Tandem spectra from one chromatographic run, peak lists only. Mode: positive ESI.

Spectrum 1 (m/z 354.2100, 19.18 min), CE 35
peak_mz   intensity
120.059   7
201.154   5
219.110   100
220.131   10
246.961   98
248.111   8
304.746   32
336.776   4
338.141   5
345.144   51
345.843   21

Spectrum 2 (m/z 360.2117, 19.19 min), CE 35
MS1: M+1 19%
peak_mz   intensity
148.050   7
185.105   15
213.076   100

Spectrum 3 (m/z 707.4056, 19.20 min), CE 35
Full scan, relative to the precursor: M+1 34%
peak_mz   intensity
297.149   5
304.172   4
333.239   7
414.330   4
432.255   24
461.362   21
506.392   4
543.363   40
561.396   100
579.401   19
608.485   9
642.493   5
672.517   14
689.417   45

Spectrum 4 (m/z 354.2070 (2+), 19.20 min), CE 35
peak_mz   intensity
219.089   23
220.146   4
247.005   27
304.650   5
345.216   12
422.561   13
443.364   10
461.376   100
462.445   20
561.367   6
579.396   5
608.401   23
609.420   7

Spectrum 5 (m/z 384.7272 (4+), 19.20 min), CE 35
peak_mz   intensity
341.421   9
348.414   32
352.580   7
373.618   32
376.134   4
426.161   5
431.860   100
464.222   39
469.890   50
507.197   48
507.857   4
647.129   4

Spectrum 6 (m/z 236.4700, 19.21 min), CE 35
peak_mz   intensity
72.027    12
120.093   4
129.074   8
147.164   11
150.043   4
186.013   6
216.798   4
219.113   46
231.090   100

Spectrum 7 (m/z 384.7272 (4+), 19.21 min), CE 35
peak_mz   intensity
341.554   11
348.495   45
373.693   34
376.184   4
422.710   5
431.912   100
464.281   43
470.003   50
501.153   5
507.323   65
509.521   4

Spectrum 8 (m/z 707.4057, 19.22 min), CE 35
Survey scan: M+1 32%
peak_mz   intensity
240.128   4
276.215   4
297.245   7
333.259   7
343.315   4
414.329   6
432.363   27
443.358   7
444.387   4
461.377   15
543.412   35
561.422   100
579.376   23
608.543   10
672.636   11
689.483   41

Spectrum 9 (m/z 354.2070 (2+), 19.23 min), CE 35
peak_mz   intensity
219.089   26
247.037   29
304.713   5
345.331   16
422.509   8
443.355   11
461.366   100
462.397   18
561.457   4
579.451   5
608.445   25
609.498   9

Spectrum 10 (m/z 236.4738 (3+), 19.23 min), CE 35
peak_mz   intensity
231.091   11
295.945   4
304.846   100

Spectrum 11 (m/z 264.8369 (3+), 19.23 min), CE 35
peak_mz   intensity
259.277   100
314.938   11

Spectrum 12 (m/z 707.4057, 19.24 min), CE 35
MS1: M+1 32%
peak_mz   intensity
297.267   7
333.275   6
404.415   7
414.317   7
432.309   28
433.452   6
461.405   26
462.458   11
543.381   48
544.439   16
561.433   100
562.404   34
579.354   21
580.386   6
608.515   8
672.503   16
689.484   45
690.432   19

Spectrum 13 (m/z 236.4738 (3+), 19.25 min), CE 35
peak_mz   intensity
231.129   13
304.828   100

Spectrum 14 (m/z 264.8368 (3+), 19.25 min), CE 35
peak_mz   intensity
259.270   100
314.935   11

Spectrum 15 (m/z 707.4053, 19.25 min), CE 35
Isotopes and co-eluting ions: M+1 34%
peak_mz   intensity
333.244   6
343.298   5
414.289   6
432.287   23
433.255   6
443.374   5
461.383   26
462.412   7
543.359   43
544.472   16
561.403   100
562.448   33
579.358   23
580.487   10
671.891   7
672.632   15
689.396   42
690.470   22

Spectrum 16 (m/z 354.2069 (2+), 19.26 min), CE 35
peak_mz   intensity
219.135   26
247.033   26
248.151   5
304.970   6
345.324   8
443.362   12
461.360   100
462.356   22
561.423   4
590.400   4
608.448   25
609.466   9

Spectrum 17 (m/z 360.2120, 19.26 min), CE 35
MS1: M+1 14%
peak_mz   intensity
148.067   6
185.102   17
212.988   100

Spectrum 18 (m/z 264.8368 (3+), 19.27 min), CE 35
peak_mz   intensity
253.708   4
259.271   100
314.979   12

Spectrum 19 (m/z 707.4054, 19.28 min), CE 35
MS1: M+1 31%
peak_mz   intensity
297.329   7
404.488   6
414.261   6
432.255   29
433.216   7
443.333   6
461.349   24
462.436   7
543.400   57
544.488   16
561.387   100
562.396   43
579.335   31
580.342   9
608.513   10
672.261   21
689.473   57
690.499   20

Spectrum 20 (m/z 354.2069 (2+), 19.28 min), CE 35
peak_mz   intensity
219.053   27
247.010   26
345.432   11
443.332   11
461.358   100
462.390   27
579.449   4
608.440   27
609.502   6

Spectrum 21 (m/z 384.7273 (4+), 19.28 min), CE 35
peak_mz   intensity
341.485   9
348.406   39
352.794   4
373.574   22
376.063   5
431.848   100
432.533   5
464.304   39
469.919   51
507.230   52

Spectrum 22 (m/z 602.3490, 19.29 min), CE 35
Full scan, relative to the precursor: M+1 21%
peak_mz   intensity
225.948   20
243.990   67
325.338   30
339.216   19
357.227   27
375.146   30
435.278   23
436.284   36
443.397   20
453.379   48
454.345   55
471.365   79
474.350   34
489.375   48
566.413   25
567.304   28
584.290   91
585.446   100

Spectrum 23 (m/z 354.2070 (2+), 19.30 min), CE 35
peak_mz   intensity
219.100   25
247.026   31
248.101   4
304.852   8
345.408   11
443.342   10
461.351   100
462.416   23
561.431   5
579.404   5
608.428   27
609.460   10

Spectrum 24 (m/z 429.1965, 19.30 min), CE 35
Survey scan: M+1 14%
peak_mz   intensity
184.905   17
245.181   100
282.157   12
342.288   15
396.026   4
411.297   13

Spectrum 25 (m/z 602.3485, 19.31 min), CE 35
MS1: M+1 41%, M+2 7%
peak_mz   intensity
244.065   56
325.287   22
343.254   35
357.249   28
358.342   21
375.191   25
436.253   38
439.097   19
443.345   24
453.317   67
454.327   42
471.331   83
474.244   30
486.282   25
489.392   21
567.414   19
584.395   54
585.323   100

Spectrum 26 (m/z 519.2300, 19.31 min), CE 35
peak_mz   intensity
196.927   5
213.179   4
225.047   33
241.068   14
259.143   88
277.107   64
326.035   5
354.141   100
372.233   45
465.275   10
483.103   39
501.206   65

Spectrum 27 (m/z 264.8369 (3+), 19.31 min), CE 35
peak_mz   intensity
259.274   100

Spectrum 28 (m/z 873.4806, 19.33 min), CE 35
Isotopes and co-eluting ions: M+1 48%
peak_mz   intensity
314.040   4
357.368   6
385.151   4
428.344   5
517.276   12
531.294   10
541.281   9
554.500   7
559.415   38
602.361   6
612.452   15
630.453   100
646.360   5
745.537   6
855.475   16

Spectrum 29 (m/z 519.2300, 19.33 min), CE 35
peak_mz   intensity
147.965   7
197.000   6
225.020   32
241.125   18
243.101   5
259.140   92
277.123   62
326.157   8
354.167   100
372.134   46
465.063   4
471.284   6
483.249   26
501.066   75
502.110   6
509.444   4

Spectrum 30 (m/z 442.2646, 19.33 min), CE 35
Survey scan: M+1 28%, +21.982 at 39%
peak_mz   intensity
213.151   5
230.102   100

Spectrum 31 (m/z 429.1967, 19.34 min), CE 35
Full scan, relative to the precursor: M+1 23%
peak_mz   intensity
157.035   6
184.954   20
245.099   100
264.139   4
282.207   9
342.234   17
411.327   16
417.024   5

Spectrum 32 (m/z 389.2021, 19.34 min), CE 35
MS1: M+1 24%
peak_mz   intensity
130.008   23
146.958   100
243.069   17
276.185   12
371.241   42
379.828   6

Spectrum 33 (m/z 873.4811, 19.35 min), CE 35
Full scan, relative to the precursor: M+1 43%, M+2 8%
peak_mz   intensity
403.152   5
428.333   4
517.401   8
531.346   12
541.399   13
554.458   6
559.427   24
602.319   4
612.331   13
630.407   100
646.400   7
745.403   5
855.484   18

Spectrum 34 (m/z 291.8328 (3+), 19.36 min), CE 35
peak_mz   intensity
200.726   10
214.670   8
226.097   7
242.195   43
244.141   29
256.262   35
257.508   8
266.186   50
275.964   12
277.641   11
280.037   57
280.691   12
301.679   25
315.267   100
316.271   11
387.987   72
499.336   7
559.333   7

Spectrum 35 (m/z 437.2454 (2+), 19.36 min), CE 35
peak_mz   intensity
129.041   6
183.128   4
228.132   7
244.174   6
357.414   5
387.808   27
388.477   6
419.709   5
428.497   16
517.278   15
559.389   7
630.466   11
646.417   100
647.446   28

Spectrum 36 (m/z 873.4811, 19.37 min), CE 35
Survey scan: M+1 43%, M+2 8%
peak_mz   intensity
403.133   6
517.408   8
531.441   12
541.276   13
542.316   5
554.390   6
559.312   24
560.366   7
612.363   12
613.373   5
630.378   100
631.373   41
646.483   7
855.680   16
856.616   7

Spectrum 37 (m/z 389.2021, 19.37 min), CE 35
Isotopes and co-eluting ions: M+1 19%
peak_mz   intensity
129.965   24
146.948   100
215.165   5
240.106   4
243.130   32
258.172   5
276.186   10
348.689   7
371.223   46
372.284   10
379.962   10

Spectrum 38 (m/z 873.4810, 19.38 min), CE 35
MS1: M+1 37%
peak_mz   intensity
314.202   4
385.159   5
403.133   5
517.393   13
531.323   12
541.353   14
554.391   5
559.265   28
612.347   12
630.478   100
646.497   7
727.402   6
745.572   4
855.564   20

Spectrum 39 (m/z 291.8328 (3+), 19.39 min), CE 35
peak_mz   intensity
200.859   6
223.627   6
242.240   44
244.154   35
256.249   30
257.434   11
266.154   40
276.040   11
277.706   13
280.233   50
301.660   21
315.290   100
316.198   10
387.934   67
428.486   8
446.323   10
499.384   6
559.429   6

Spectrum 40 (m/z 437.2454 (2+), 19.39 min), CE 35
peak_mz   intensity
128.983   4
183.194   4
228.040   7
357.353   7
387.996   33
428.310   11
428.986   7
517.364   14
628.386   5
630.529   7
646.433   100
647.475   28

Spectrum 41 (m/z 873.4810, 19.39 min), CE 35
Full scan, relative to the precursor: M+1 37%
peak_mz   intensity
403.191   5
517.329   8
531.330   10
541.358   9
554.370   5
559.327   22
560.455   6
612.433   10
613.514   6
630.391   100
631.394   30
646.434   6
855.642   14
856.607   5

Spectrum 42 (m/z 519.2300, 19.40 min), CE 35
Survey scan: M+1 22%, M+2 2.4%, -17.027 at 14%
peak_mz   intensity
148.006   6
197.056   6
224.986   30
241.058   19
243.073   6
259.203   89
277.088   66
326.032   8
354.201   100
372.219   58
455.034   8
465.182   4
476.719   7
483.336   31
500.700   18
501.308   52
509.552   11

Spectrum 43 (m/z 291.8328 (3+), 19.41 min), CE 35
peak_mz   intensity
200.442   8
214.656   6
242.249   43
244.095   30
256.255   35
257.386   8
266.139   44
276.029   12
277.854   11
280.189   55
301.841   32
315.266   100
316.258   15
387.819   56
388.438   12
428.323   7
446.360   8
559.336   8

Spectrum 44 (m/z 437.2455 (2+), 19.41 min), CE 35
peak_mz   intensity
129.019   5
183.125   5
228.230   8
244.192   4
315.269   4
357.330   8
387.964   33
428.534   20
517.381   16
559.533   4
630.436   10
646.396   100
647.407   30

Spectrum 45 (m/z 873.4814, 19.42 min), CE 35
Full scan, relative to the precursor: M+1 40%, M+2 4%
peak_mz   intensity
403.125   4
517.350   9
531.288   12
541.367   11
542.367   6
554.345   5
559.295   23
560.429   10
602.396   4
612.389   11
613.464   6
630.399   100
631.460   33
646.449   4
745.390   5
855.475   10
856.563   6

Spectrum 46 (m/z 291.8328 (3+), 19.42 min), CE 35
peak_mz   intensity
200.729   7
223.683   9
233.512   6
242.191   41
244.146   41
256.307   43
257.536   9
266.261   60
275.871   8
277.794   17
280.266   61
301.710   29
315.282   100
316.242   22
387.956   75
428.280   7
446.307   9
499.463   8

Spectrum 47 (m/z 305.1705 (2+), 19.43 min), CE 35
peak_mz   intensity
116.016   13
226.132   14
239.190   10
247.749   64
251.192   7
287.320   11
296.520   82
297.262   7
366.288   18
476.449   8
477.436   6
494.383   100
495.464   14
512.364   13

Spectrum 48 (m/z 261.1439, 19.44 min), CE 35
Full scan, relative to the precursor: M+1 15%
peak_mz   intensity
86.023    14
148.023   100
243.060   16

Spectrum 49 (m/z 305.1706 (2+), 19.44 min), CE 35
peak_mz   intensity
115.976   12
226.081   10
239.163   11
247.764   71
251.093   5
287.413   8
296.473   95
297.331   10
366.286   16
476.399   9
477.413   5
494.375   100
495.342   21
512.342   14

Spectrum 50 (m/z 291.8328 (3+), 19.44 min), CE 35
peak_mz   intensity
226.186   11
242.229   53
244.213   38
245.272   12
256.284   53
257.650   22
266.233   63
276.050   18
277.678   13
280.049   68
280.686   20
301.810   49
315.278   100
316.291   27
387.973   82
428.480   11
446.312   13
499.316   11

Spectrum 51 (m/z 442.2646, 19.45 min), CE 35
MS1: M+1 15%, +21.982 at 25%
peak_mz   intensity
213.087   4
230.087   100
433.298   5

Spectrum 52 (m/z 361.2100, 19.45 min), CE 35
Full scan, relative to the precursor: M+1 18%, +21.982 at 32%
peak_mz   intensity
171.081   5
184.999   6
191.109   14
213.051   44
214.139   21
242.071   25
343.218   100

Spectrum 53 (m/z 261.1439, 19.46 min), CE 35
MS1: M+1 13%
peak_mz   intensity
85.993    16
129.977   4
147.957   100
243.095   17

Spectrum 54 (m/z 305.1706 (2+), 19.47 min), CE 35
peak_mz   intensity
115.916   15
226.160   16
239.295   13
247.702   62
248.322   7
251.180   6
287.190   4
287.859   4
296.562   91
297.327   9
324.488   4
366.297   21
379.349   4
476.304   5
477.448   5
494.374   100
495.318   24
512.361   10

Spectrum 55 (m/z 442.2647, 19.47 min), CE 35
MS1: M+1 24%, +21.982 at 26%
peak_mz   intensity
213.114   6
230.112   100
433.402   6

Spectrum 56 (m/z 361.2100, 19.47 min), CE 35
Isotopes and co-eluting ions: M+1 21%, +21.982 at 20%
peak_mz   intensity
171.071   5
173.016   5
185.092   4
191.031   13
213.023   28
214.098   22
242.098   22
343.171   100

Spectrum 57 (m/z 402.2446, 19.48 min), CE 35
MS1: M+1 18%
peak_mz   intensity
157.012   8
254.233   15
271.149   30
272.194   26
289.257   95
343.242   5
367.305   8
368.321   5
380.265   8
384.252   22
385.317   100
390.730   7

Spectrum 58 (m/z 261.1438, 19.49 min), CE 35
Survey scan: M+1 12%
peak_mz   intensity
85.899    12
147.954   100
243.092   15

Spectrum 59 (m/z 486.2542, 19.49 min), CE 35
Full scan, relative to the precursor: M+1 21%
peak_mz   intensity
211.142   8
226.020   6
241.073   19
258.108   91
259.155   57
276.156   42
339.205   16
373.310   100
388.267   30
467.495   10
468.371   20
469.374   5

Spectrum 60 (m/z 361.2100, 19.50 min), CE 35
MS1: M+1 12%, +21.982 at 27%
peak_mz   intensity
148.040   5
171.039   4
173.054   5
185.061   7
191.077   15
213.056   57
214.141   21
242.106   20
343.170   100

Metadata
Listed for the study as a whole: food metagenome, blank sample
Instrument: LTQ-FT (Thermo Fisher Scientific)
Sample: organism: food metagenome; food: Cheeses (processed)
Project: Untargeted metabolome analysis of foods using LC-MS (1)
